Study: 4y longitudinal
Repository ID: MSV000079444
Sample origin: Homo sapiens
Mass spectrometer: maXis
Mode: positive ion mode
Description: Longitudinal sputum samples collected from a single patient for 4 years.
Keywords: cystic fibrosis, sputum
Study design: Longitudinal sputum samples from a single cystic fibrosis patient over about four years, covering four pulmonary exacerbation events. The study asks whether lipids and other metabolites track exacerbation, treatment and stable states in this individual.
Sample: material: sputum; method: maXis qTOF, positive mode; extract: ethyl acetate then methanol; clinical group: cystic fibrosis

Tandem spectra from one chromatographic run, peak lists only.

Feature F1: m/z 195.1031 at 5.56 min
93.035 32
94.040 24
95.052 100
96.058 27
97.987 18
106.982 20
121.030 83
121.914 11
122.029 26
128.984 27
132.088 24
132.904 20
134.940 34
134.984 27
138.948 29
143.050 31
143.949 19
149.061 22
156.962 15
158.046 13
161.963 27
164.963 7
174.974 32
175.162 4
183.064 20
189.973 20
191.042 8

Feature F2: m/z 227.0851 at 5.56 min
95.085 43
97.990 49
107.081 43
114.036 38
114.918 47
116.966 33
119.964 51
121.031 51
123.084 38
135.083 100
142.083 41
143.996 76
147.000 35
148.946 43
152.949 41
153.033 46
166.922 37
168.944 44
172.977 43
173.006 36
173.929 42
177.106 40
178.954 49
191.931 45
192.972 41
200.944 85
206.960 38
215.040 41

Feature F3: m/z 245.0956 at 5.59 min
70.988 9
91.059 17
98.975 18
107.086 43
110.977 26
119.086 21
123.040 8
128.987 16
135.081 100
137.040 8
139.006 8
140.049 10
143.999 8
147.038 9
150.050 8
155.002 23
155.053 9
156.047 17
158.994 13
167.123 8
199.933 8
205.049 9
210.950 8
211.072 8
216.999 9
231.043 9
235.067 8
240.940 9

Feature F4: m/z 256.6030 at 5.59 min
91.051 22
98.977 23
107.085 56
110.975 57
119.087 48
125.989 21
128.987 43
131.027 27
134.067 23
135.081 100
136.085 56
140.925 32
155.003 34
169.053 23
170.045 21
173.016 33
178.058 23
179.013 26
191.020 29
198.914 31
207.012 27
220.975 22
223.108 21
230.935 42
234.047 22
234.939 27
248.943 23
252.955 31

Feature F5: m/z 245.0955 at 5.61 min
98.975 43
105.028 22
107.088 39
110.977 26
114.032 24
119.090 12
120.086 14
124.991 17
125.026 10
135.082 100
140.982 17
143.002 16
146.997 11
147.042 11
149.895 11
151.045 10
155.058 11
160.052 11
169.046 18
172.068 10
178.930 11
181.068 11
185.012 12
191.947 21
193.938 12
232.925 10
233.919 12
240.059 11

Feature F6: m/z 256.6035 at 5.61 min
107.086 27
116.988 20
121.103 21
126.969 21
128.987 23
135.081 100
136.089 22
136.991 21
154.040 23
158.993 22
160.047 44
167.929 20
169.047 41
170.926 21
177.011 20
182.931 21
191.036 22
194.909 22
200.941 21
218.932 21
223.941 41
234.939 28
236.101 21
236.952 29
237.050 21
247.122 20
252.951 33
254.959 31

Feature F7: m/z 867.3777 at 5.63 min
116.073 22
129.107 20
136.080 17
158.968 15
229.118 22
243.128 15
284.126 21
344.201 19
437.225 17
438.209 16
453.177 100
454.179 38
455.166 15
506.209 16
612.714 21
701.578 18
716.661 17
728.097 21
733.229 15
741.985 21
742.440 15
742.705 19
744.041 16
745.752 24
764.642 21
804.192 16
805.643 15
862.292 28

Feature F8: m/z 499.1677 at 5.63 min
124.999 24
125.998 25
141.131 22
158.996 23
216.054 22
251.074 24
277.074 34
277.111 28
314.890 21
339.216 22
351.905 36
364.257 25
366.887 29
374.412 24
376.884 22
378.834 21
383.092 21
402.936 25
420.828 21
422.343 23
434.852 22
437.196 100
437.246 21
438.203 43
439.200 21
446.841 25
453.152 27
471.164 46

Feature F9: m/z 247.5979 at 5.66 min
98.975 64
105.025 33
107.086 100
110.975 86
113.025 24
114.035 25
116.047 24
123.035 34
126.974 34
135.081 100
136.083 36
138.037 25
140.987 43
142.052 26
149.056 29
155.003 86
156.048 41
163.062 24
169.047 39
172.065 27
182.935 24
185.013 25
191.033 43
191.945 40
200.947 43
213.941 29
233.065 29
241.928 24

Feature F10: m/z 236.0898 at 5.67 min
105.070 40
106.076 47
107.086 36
133.067 36
142.050 46
144.908 36
146.048 53
157.015 36
160.049 39
160.079 45
161.910 45
169.053 47
170.929 36
173.014 39
173.932 49
178.138 36
183.924 36
187.932 36
189.042 49
191.926 43
191.949 41
194.918 47
200.923 52
200.948 100
200.971 47
201.929 47
212.951 37
220.931 39

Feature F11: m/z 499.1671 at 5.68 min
120.080 25
183.008 32
185.019 34
211.037 30
229.090 27
248.887 26
268.920 38
279.209 27
318.879 25
320.103 28
321.072 32
338.912 34
365.090 44
375.865 32
378.842 26
382.828 36
382.897 29
407.374 28
412.860 31
414.835 30
434.811 28
437.198 100
438.195 44
439.206 28
446.853 36
455.209 25
455.315 39
495.201 25

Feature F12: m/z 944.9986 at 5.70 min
416.142 20
437.192 13
615.348 28
704.205 42
717.348 29
732.690 28
745.328 24
766.669 35
774.464 25
788.763 25
793.067 20
798.688 29
806.672 39
816.690 25
819.685 22
831.132 35
839.195 32
875.651 34
907.273 16
928.491 25
937.756 8
941.368 34
943.078 13
945.002 100

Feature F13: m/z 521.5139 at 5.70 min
102.065 58
184.073 51
217.123 44
262.903 45
373.688 67
379.353 55
386.868 45
388.835 48
395.483 66
404.491 63
417.853 57
420.330 61
425.474 72
431.377 48
432.862 75
434.861 55
442.501 44
451.486 67
452.010 67
458.817 74
461.951 44
462.003 55
468.308 52
480.498 55
480.999 50
485.334 50
498.498 98
507.504 100

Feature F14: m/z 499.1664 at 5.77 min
124.992 47
155.004 48
161.015 32
167.003 33
173.011 34
185.011 42
203.024 50
204.024 35
217.055 100
231.019 56
233.050 33
235.077 35
247.061 34
249.044 40
251.070 45
261.073 34
307.097 32
319.085 100
337.102 56
351.849 39
355.118 36
365.093 90
394.851 35
429.923 42
437.196 70
453.169 41
455.315 32
472.177 36

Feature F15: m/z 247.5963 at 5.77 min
89.885 12
91.049 11
96.022 13
98.976 31
106.072 11
107.088 24
116.036 12
123.040 20
128.982 19
133.041 13
134.028 14
135.082 100
136.082 18
136.991 14
140.984 15
142.050 11
143.000 11
154.044 11
158.958 11
166.943 12
169.051 19
171.979 11
185.011 17
200.923 12
200.957 12
203.022 19
231.927 12
234.928 12

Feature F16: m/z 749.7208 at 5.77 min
136.078 56
184.070 22
227.181 24
245.177 23
249.163 24
250.170 21
277.155 61
286.149 21
332.208 23
333.231 23
337.109 35
339.297 25
343.146 22
348.192 29
391.233 28
437.198 100
438.199 22
518.317 21
566.879 27
610.785 38
634.727 24
665.214 23
665.815 26
672.750 30
683.327 26
716.767 23
746.606 29
747.019 23

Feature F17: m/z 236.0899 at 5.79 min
96.021 36
99.988 39
100.990 33
107.087 95
119.051 42
125.001 35
133.065 33
135.082 100
140.074 39
143.003 33
150.967 36
152.949 37
154.957 33
154.974 49
166.021 41
177.976 31
183.911 36
183.938 30
196.921 31
199.937 33
200.945 43
203.028 35
209.953 36
214.046 39
218.939 38
219.018 34
228.966 34
234.154 38

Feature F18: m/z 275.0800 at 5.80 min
99.986 14
107.087 18
119.003 11
123.036 13
124.992 12
135.082 100
141.039 13
155.002 20
156.046 24
160.004 13
169.052 18
170.959 18
177.016 12
178.063 12
180.951 15
185.020 11
194.940 19
196.949 13
203.031 14
209.051 18
230.928 20
231.924 11
234.955 16
239.951 13
240.939 12
242.920 13
250.047 11
251.910 12

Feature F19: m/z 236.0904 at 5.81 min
98.982 33
107.084 36
125.050 39
132.049 36
133.043 50
135.080 100
136.084 34
137.010 30
140.986 33
144.994 36
164.951 31
167.058 37
170.963 36
173.931 37
174.930 35
181.072 38
188.029 34
191.064 32
191.942 31
196.031 34
198.939 32
200.949 56
201.946 41
203.939 35
209.960 36
218.945 31
228.924 33
231.936 50

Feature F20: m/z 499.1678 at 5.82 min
124.995 33
140.988 53
171.025 34
185.010 48
186.019 33
203.016 38
206.036 40
215.036 34
217.055 52
235.068 75
241.055 35
251.057 33
265.077 45
269.070 35
293.900 36
307.089 60
311.083 43
337.098 64
355.104 51
359.929 34
365.095 55
366.103 37
394.887 40
437.194 100
438.202 60
439.213 38
453.163 69
471.168 56

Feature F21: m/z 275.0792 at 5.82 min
107.088 100
113.964 25
118.918 25
119.083 26
135.081 66
140.984 42
141.176 25
142.012 25
144.006 26
147.036 25
156.046 28
169.050 44
178.059 28
180.948 57
185.015 37
185.905 28
193.069 37
194.909 27
200.952 39
206.982 40
207.010 43
224.057 25
225.023 42
234.904 27
236.021 27
239.945 26
246.941 27
271.914 26

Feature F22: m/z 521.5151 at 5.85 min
104.108 25
242.068 21
278.086 21
281.148 22
282.036 25
300.116 45
321.711 28
337.277 100
339.286 20
387.067 22
391.339 20
407.844 22
411.332 20
436.838 20
437.182 32
439.834 25
440.314 28
451.307 20
451.492 25
465.122 19
474.478 26
498.490 25
498.986 26
500.320 19
504.813 21
507.499 24
515.019 22
519.351 42

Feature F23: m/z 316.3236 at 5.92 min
102.091 24
106.087 28
107.083 26
134.945 30
142.081 23
153.089 26
163.953 26
172.933 21
194.909 26
197.877 21
204.904 24
212.859 29
221.929 35
224.072 25
230.952 29
231.121 23
235.047 29
243.913 30
246.932 26
249.908 26
251.913 22
257.261 27
260.919 23
268.910 29
278.870 21
288.906 40
298.316 36
316.326 100

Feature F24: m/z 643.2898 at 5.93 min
136.077 20
166.090 18
176.989 18
203.178 18
209.104 15
247.204 17
256.173 22
265.010 27
283.020 100
284.025 17
309.899 17
332.106 16
357.057 15
361.284 23
401.273 18
415.123 17
437.258 22
461.182 14
463.224 29
464.228 33
465.238 15
467.783 16
481.241 34
486.800 15
511.750 21
540.294 15
552.196 15
643.293 38

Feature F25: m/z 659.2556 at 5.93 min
136.073 26
145.047 26
158.968 25
212.099 26
284.025 21
287.247 26
300.963 20
329.186 18
362.293 19
412.184 23
423.158 17
437.196 23
461.819 18
479.193 89
479.446 16
480.192 18
481.239 17
497.203 100
498.206 23
499.217 38
508.787 26
516.845 17
527.222 20
574.811 19
589.156 17
592.794 20
593.051 16
600.807 19

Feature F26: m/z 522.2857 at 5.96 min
95.087 9
104.108 8
106.052 9
121.098 8
125.003 12
137.133 14
155.017 9
161.134 9
164.009 8
168.006 8
175.149 8
184.074 100
233.031 8
263.237 14
295.909 8
337.276 25
338.282 18
350.262 20
367.921 9
383.238 8
383.458 9
387.870 9
396.847 8
413.972 8
423.961 9
435.188 9
452.851 8
470.982 8

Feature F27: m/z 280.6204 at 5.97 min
91.049 18
106.050 22
107.087 33
112.993 27
114.986 19
125.001 48
154.944 31
158.024 21
162.955 23
164.922 18
181.031 29
184.075 83
194.973 21
196.955 26
198.978 22
200.954 23
206.974 20
210.972 19
225.110 23
228.930 20
228.981 21
237.001 22
237.982 20
240.025 21
240.104 100
244.918 18
248.948 19
268.897 23

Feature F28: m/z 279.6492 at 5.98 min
104.107 28
125.001 82
126.007 18
130.067 16
135.082 16
139.031 19
154.947 18
161.028 18
162.947 22
179.079 18
180.959 21
181.026 18
184.075 100
184.894 19
192.958 20
210.971 26
215.948 19
221.935 18
224.110 21
230.858 16
232.972 21
237.087 16
240.031 23
240.101 60
241.108 27
250.121 17
252.947 18
258.911 19

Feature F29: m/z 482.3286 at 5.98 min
104.112 20
124.020 26
125.000 21
133.101 20
140.142 20
145.018 23
146.981 25
161.131 23
166.064 22
184.075 100
196.951 21
231.028 25
249.934 21
255.012 24
271.931 22
299.258 27
327.883 21
330.849 26
337.276 45
339.282 23
341.312 22
345.117 19
362.880 23
378.872 21
385.292 22
400.343 23
434.305 28
459.346 26

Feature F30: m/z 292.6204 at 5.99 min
105.076 45
116.945 50
124.999 100
130.031 53
136.929 86
153.015 48
156.044 67
158.026 59
160.147 46
165.040 65
179.178 46
180.958 53
182.013 53
184.074 98
192.960 83
216.985 45
224.895 50
233.107 59
240.103 79
241.112 56
242.111 63
242.914 59
257.025 48
260.922 47
269.926 55
269.998 62
270.899 54
270.927 54

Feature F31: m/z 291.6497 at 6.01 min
104.107 55
118.000 30
119.081 31
124.998 25
130.026 26
136.932 39
154.945 42
161.091 29
175.007 27
181.951 26
184.075 100
192.960 52
193.052 28
194.965 27
194.996 27
201.112 28
209.908 28
210.968 29
211.891 30
230.936 32
233.915 34
240.098 33
241.978 26
243.901 26
258.033 26
261.035 31
269.929 32
271.934 33

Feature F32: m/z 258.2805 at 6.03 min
97.994 50
98.976 47
107.087 83
134.942 61
136.993 52
163.966 54
165.007 45
178.061 45
191.940 50
192.949 50
198.913 50
200.006 61
200.926 94
201.918 46
203.113 43
211.920 50
216.929 85
217.111 44
218.938 79
221.927 56
224.937 62
235.081 89
236.951 100
243.954 62
250.948 45
252.948 84
254.965 46
256.300 55

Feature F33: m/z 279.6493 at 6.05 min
96.093 11
104.107 64
112.990 43
118.919 9
121.019 9
124.999 14
130.030 9
131.001 15
134.944 15
154.943 10
162.948 11
174.958 9
180.956 14
184.076 100
185.073 13
192.958 18
198.966 13
210.967 12
211.973 10
213.955 9
226.018 10
228.982 10
240.030 11
240.102 17
252.914 9
254.926 9
259.119 8
259.968 9

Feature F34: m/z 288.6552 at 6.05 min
104.109 52
124.997 48
136.928 49
153.025 52
157.020 60
169.055 45
174.972 49
181.056 42
184.073 98
204.961 60
215.037 43
215.060 47
221.929 53
222.916 50
222.927 60
224.910 100
226.030 60
231.929 64
232.949 48
233.916 42
239.945 58
240.953 46
241.922 45
249.193 45
254.949 45
254.974 53
256.001 43
264.917 55

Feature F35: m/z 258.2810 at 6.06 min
98.978 18
107.082 21
108.091 21
124.988 19
131.002 21
135.080 48
140.923 21
156.046 22
158.928 20
160.044 20
161.063 22
168.089 18
181.010 20
182.940 21
195.917 20
196.993 18
200.932 39
205.080 18
212.922 32
216.928 33
220.928 23
222.104 20
231.936 18
234.952 19
236.950 100
252.954 32
255.958 29
256.301 26

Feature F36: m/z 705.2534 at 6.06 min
104.107 40
125.006 14
155.093 16
182.096 17
184.074 29
252.274 13
287.190 16
367.890 18
393.213 14
414.843 13
437.197 100
438.204 45
450.248 19
451.261 18
497.200 17
504.335 18
505.010 14
508.261 21
527.761 14
535.622 16
542.308 19
551.145 14
566.317 22
566.789 14
571.780 16
583.753 20
607.306 19
705.246 51

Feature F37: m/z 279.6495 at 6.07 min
104.107 30
112.990 25
118.923 10
125.000 14
131.004 6
136.930 7
149.013 10
158.041 9
161.134 7
162.948 21
163.016 6
167.045 8
172.950 9
180.958 9
181.032 6
184.075 100
186.077 6
192.958 20
198.968 9
208.006 8
210.971 17
228.975 11
240.031 9
240.100 17
241.101 7
250.115 6
254.999 6
258.040 7

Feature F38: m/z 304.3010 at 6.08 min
90.994 28
91.057 46
101.952 29
104.106 24
112.995 23
118.918 23
133.069 27
137.031 26
154.942 23
162.925 23
162.950 38
165.949 33
174.907 28
184.073 36
201.129 27
212.239 100
213.244 30
216.911 27
236.979 24
252.941 24
257.973 25
259.923 27
262.039 24
264.060 40
266.956 31
269.933 27
276.879 27
304.298 23

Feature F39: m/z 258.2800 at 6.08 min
105.072 25
106.995 25
134.948 30
136.933 32
142.988 25
154.947 26
158.931 27
161.961 26
162.950 30
173.934 24
175.892 32
198.918 58
199.004 23
199.918 24
199.937 28
199.999 27
200.924 100
202.920 29
205.936 26
210.923 23
212.920 27
216.938 34
218.934 54
230.937 22
234.942 41
236.948 76
254.963 50
255.960 24

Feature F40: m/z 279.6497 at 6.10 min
95.087 49
104.107 37
112.992 40
114.130 24
123.122 22
124.999 45
131.001 41
134.000 25
139.035 24
166.067 28
167.048 28
175.117 29
180.956 23
181.029 27
184.074 100
192.958 42
198.945 22
206.971 25
208.003 23
210.967 49
230.958 26
231.948 22
239.939 32
241.104 25
242.917 25
243.128 25
251.973 27
258.037 22

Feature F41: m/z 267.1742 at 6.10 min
98.985 100
128.987 22
129.940 33
133.064 18
133.080 19
136.933 25
152.951 18
156.975 18
162.939 18
163.031 24
165.990 27
170.965 24
174.893 28
178.920 24
178.997 17
180.962 29
185.911 21
191.940 27
192.967 33
202.948 27
203.110 19
204.918 24
225.911 22
230.916 17
233.916 22
244.962 31
248.987 24
260.858 23

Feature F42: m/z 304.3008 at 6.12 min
118.922 100
129.104 67
144.044 53
154.943 40
170.793 55
181.029 39
184.073 36
198.928 38
200.926 52
212.239 36
213.237 33
214.897 60
215.896 56
216.923 58
230.931 38
233.907 47
235.939 43
238.883 35
243.032 49
250.945 39
252.922 35
252.950 55
263.966 49
265.118 40
269.920 69
277.947 46
283.908 67
300.932 46

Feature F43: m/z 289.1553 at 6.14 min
95.085 68
97.971 63
104.104 78
116.990 58
125.000 91
126.002 67
130.029 58
133.066 83
136.932 58
150.991 84
160.990 63
167.069 100
184.073 80
185.073 59
194.055 84
197.094 66
198.980 95
210.965 92
212.102 71
222.944 100
228.058 61
230.931 80
231.088 75
237.093 63
242.929 59
258.040 63
268.897 89
281.949 67

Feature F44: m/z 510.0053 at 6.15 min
184.074 80
185.076 56
207.086 36
274.085 32
280.054 40
306.949 35
318.662 47
353.891 35
370.881 33
377.225 30
388.886 33
397.196 35
400.865 42
406.908 39
408.970 37
418.675 35
420.322 30
428.847 30
436.252 43
446.058 39
447.884 33
449.149 45
460.827 33
465.491 42
468.291 36
484.528 35
486.989 36
508.350 100

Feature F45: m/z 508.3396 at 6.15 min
104.112 35
129.104 26
166.062 26
184.074 100
240.099 28
246.900 23
258.111 21
293.146 20
313.275 20
321.054 21
332.865 20
334.868 21
343.216 21
352.327 31
354.880 27
359.853 22
370.877 20
375.881 21
378.857 27
381.780 29
388.904 34
393.357 27
399.846 25
413.240 29
425.844 21
438.170 30
444.790 31
451.831 31

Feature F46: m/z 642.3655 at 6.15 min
104.105 39
128.071 33
130.103 33
133.085 37
140.069 28
184.073 39
206.096 37
216.991 42
220.032 37
284.129 36
288.101 31
339.295 100
340.295 34
341.294 28
370.027 37
393.377 28
393.863 33
416.856 30
440.853 30
499.804 34
508.302 30
541.983 34
558.321 42
564.744 35
574.534 34
578.768 28
587.776 32
588.336 34

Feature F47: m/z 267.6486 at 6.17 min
112.992 23
125.001 46
135.002 29
136.010 23
136.933 75
138.941 29
139.030 22
141.962 29
162.960 30
174.991 24
181.025 25
182.013 24
184.073 100
184.229 23
192.961 22
198.954 22
202.943 27
210.092 23
210.969 34
211.957 26
228.975 30
229.982 41
230.934 25
233.929 29
235.939 22
241.004 22
243.941 24
247.119 26

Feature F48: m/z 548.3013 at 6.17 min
110.024 29
111.118 15
120.966 46
133.108 20
153.126 17
162.001 16
173.017 26
184.076 85
185.070 20
186.074 28
191.188 18
208.000 100
227.181 16
284.921 15
284.998 17
289.262 19
320.894 15
339.291 88
340.299 23
357.136 16
363.288 51
376.286 37
426.826 17
455.194 16
473.206 50
474.204 16
477.509 21
485.076 18

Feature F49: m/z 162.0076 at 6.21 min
97.961 39
101.950 43
104.006 55
116.934 34
116.956 44
121.076 36
122.020 45
126.969 39
128.066 44
131.075 37
133.981 100
134.095 68
134.942 32
135.106 87
138.962 35
139.890 32
142.985 55
145.078 43
146.083 53
148.105 32
152.955 45

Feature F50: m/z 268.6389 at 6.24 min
95.085 15
104.107 51
105.109 19
112.013 17
112.991 55
118.923 22
125.002 18
131.000 20
136.931 22
162.949 48
164.930 20
165.025 17
180.957 24
181.024 17
184.074 100
185.073 19
192.957 18
192.992 20
195.911 20
198.971 16
208.001 31
221.941 16
223.929 18
226.018 18
230.943 18
239.939 17
247.965 19
254.990 16

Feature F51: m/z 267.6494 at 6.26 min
104.109 24
112.991 74
113.994 16
118.924 21
125.002 14
131.001 31
136.932 43
154.943 22
158.039 24
162.945 25
163.818 14
164.027 15
165.040 14
166.060 17
167.061 20
172.964 14
180.955 22
184.077 100
188.924 14
192.958 21
193.966 20
198.964 43
199.974 14
210.970 28
226.011 15
228.982 19
229.979 26
254.996 14
